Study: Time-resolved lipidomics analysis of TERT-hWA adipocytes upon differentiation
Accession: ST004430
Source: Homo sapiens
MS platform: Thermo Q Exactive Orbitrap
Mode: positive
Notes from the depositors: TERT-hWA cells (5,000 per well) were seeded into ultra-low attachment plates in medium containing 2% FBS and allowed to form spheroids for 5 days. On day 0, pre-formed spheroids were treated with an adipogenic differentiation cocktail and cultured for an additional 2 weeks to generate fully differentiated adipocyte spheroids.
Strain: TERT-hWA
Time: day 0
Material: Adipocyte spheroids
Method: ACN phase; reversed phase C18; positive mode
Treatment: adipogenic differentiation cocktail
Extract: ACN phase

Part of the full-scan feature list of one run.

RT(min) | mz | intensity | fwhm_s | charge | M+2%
12.08 | 574.518 | 1.2e5 | 13 | - | -
12.08 | 728.560 | 9.9e4 | 40 | - | -
12.08 | 552.536 | 9.4e4 | 11 | - | -
12.08 | 304.212 | 5.0e4 | 233 | - | -
12.08 | 257.100 | 4.2e4 | 24 | - | -
12.08 | 381.189 | 4.0e4 | 29 | - | -
12.08 | 377.327 | 3.9e4 | 43 | - | -
12.08 | 818.592 | 3.9e4 | 16 | - | -
12.08 | 406.244 | 3.7e4 | 45 | - | -
12.12 | 733.623 | 1.5e5 | 29 | 1 | -
12.12 | 835.603 | 4.5e4 | 16 | - | -
12.12 | 302.233 | 4.2e4 | 51 | - | -
12.12 | 322.295 | 3.8e4 | 59 | - | -
12.12 | 253.216 | 3.6e4 | 21 | - | -
12.17 | 724.526 | 9.8e4 | 16 | - | -
12.17 | 795.610 | 5.3e4 | 24 | - | -
12.17 | 384.347 | 4.0e4 | 19 | - | -
12.17 | 541.451 | 3.7e4 | 27 | - | -
12.17 | 452.338 | 3.6e4 | 29 | - | -
12.17 | 320.244 | 3.6e4 | 16 | - | -
12.21 | 796.525 | 1.4e5 | 13 | 1 | -
12.21 | 474.489 | 7.0e4 | 19 | - | -
12.34 | 641.513 | 1.2e5 | 13 | - | -
12.34 | 636.558 | 8.1e4 | 13 | - | -
12.34 | 513.372 | 4.2e4 | 54 | - | -
12.34 | 480.354 | 3.7e4 | 27 | - | -
12.39 | 718.575 | 1.6e5 | 40 | 1 | -
12.39 | 263.082 | 5.9e4 | 539 | - | -
12.39 | 630.806 | 4.5e4 | 168 | - | -
12.39 | 698.793 | 3.5e4 | 40 | - | -
12.43 | 838.631 | 1.0e5 | 102 | 1 | -
12.43 | 615.492 | 8.2e4 | 48 | - | -
12.43 | 772.622 | 5.6e4 | 48 | - | -
12.52 | 768.589 | 4.7e4 | 27 | - | -
12.52 | 406.330 | 4.2e4 | 43 | - | -
12.52 | 253.216 | 4.2e4 | 49 | - | -
12.57 | 494.830 | 6.6e4 | 345 | - | -
12.57 | 360.311 | 4.2e4 | 65 | - | -
12.57 | 777.813 | 4.0e4 | 38 | - | -
12.57 | 468.891 | 3.9e4 | 75 | - | -
12.57 | 373.070 | 3.4e4 | 38 | - | -
12.62 | 796.622 | 1.0e5 | 46 | 1 | -
12.62 | 546.344 | 4.2e4 | 86 | - | -
12.62 | 397.184 | 3.8e4 | 30 | - | -
12.66 | 776.807 | 4.4e4 | 35 | - | -
12.66 | 420.260 | 4.2e4 | 86 | - | -
12.66 | 344.035 | 3.4e4 | 38 | - | -
12.70 | 721.595 | 9.5e4 | 46 | - | -
12.70 | 335.175 | 3.7e4 | 16 | - | -
12.75 | 326.269 | 3.8e4 | 57 | - | -
12.80 | 283.116 | 4.1e4 | 56 | - | -
12.80 | 379.253 | 3.7e4 | 59 | - | -
12.84 | 754.577 | 8.1e4 | 16 | - | -
12.84 | 316.212 | 5.5e4 | 906 | - | -
12.84 | 279.180 | 3.4e4 | 16 | - | -
12.84 | 330.264 | 3.4e4 | 43 | - | -
12.88 | 588.534 | 1.2e5 | 13 | - | -
12.88 | 566.552 | 1.1e5 | 13 | - | -
12.88 | 716.558 | 6.0e4 | 41 | - | -
12.88 | 295.116 | 5.3e4 | 102 | - | -
12.88 | 350.218 | 5.3e4 | 364 | - | -
12.93 | 790.534 | 9.7e4 | 16 | 1 | -
12.93 | 788.541 | 5.1e4 | 22 | - | -
12.93 | 366.264 | 4.3e4 | 57 | - | -
12.93 | 296.244 | 4.1e4 | 118 | - | -
12.93 | 840.648 | 4.1e4 | 11 | - | -
12.93 | 285.243 | 3.4e4 | 32 | - | -
12.97 | 878.587 | 1.1e5 | 30 | 1 | -
12.97 | 488.504 | 6.3e4 | 24 | - | -
12.97 | 332.999 | 3.8e4 | 40 | - | -
13.02 | 720.554 | 7.0e4 | 19 | - | -
13.02 | 281.136 | 4.2e4 | 51 | - | -
13.06 | 788.693 | 5.0e4 | 22 | - | -
13.06 | 352.248 | 4.5e4 | 104 | - | -
13.06 | 309.284 | 4.4e4 | 67 | - | -
13.06 | 407.283 | 4.0e4 | 27 | - | -
13.06 | 750.561 | 3.9e4 | 24 | - | -
13.06 | 408.311 | 3.6e4 | 22 | - | -
13.11 | 419.352 | 1.2e5 | 13 | - | -
13.11 | 943.737 | 1.1e5 | 19 | 1 | -
13.11 | 492.442 | 4.9e4 | 11 | - | -
13.11 | 297.131 | 4.3e4 | 67 | - | -
13.11 | 785.589 | 4.3e4 | 27 | - | -
13.11 | 326.254 | 4.2e4 | 46 | - | -
13.11 | 384.348 | 3.8e4 | 22 | - | -
13.11 | 348.238 | 3.6e4 | 46 | - | -
13.15 | 780.591 | 1.4e5 | 19 | 1 | -
13.15 | 590.553 | 7.3e4 | 37 | - | -
13.15 | 261.131 | 4.0e4 | 51 | - | -
13.15 | 330.170 | 4.0e4 | 81 | - | -
13.15 | 397.184 | 3.6e4 | 27 | - | -
13.20 | 455.314 | 6.1e4 | 107 | - | -
13.20 | 820.779 | 4.8e4 | 19 | - | -
13.24 | 786.253 | 1.1e5 | 13 | - | -
13.24 | 786.656 | 9.2e4 | 38 | - | -
13.24 | 359.254 | 5.0e4 | 273 | - | -
13.24 | 336.238 | 3.7e4 | 22 | - | -
13.29 | 329.230 | 4.2e4 | 27 | - | -
13.29 | 355.282 | 4.1e4 | 16 | - | -
13.29 | 284.994 | 3.5e4 | 30 | - | -
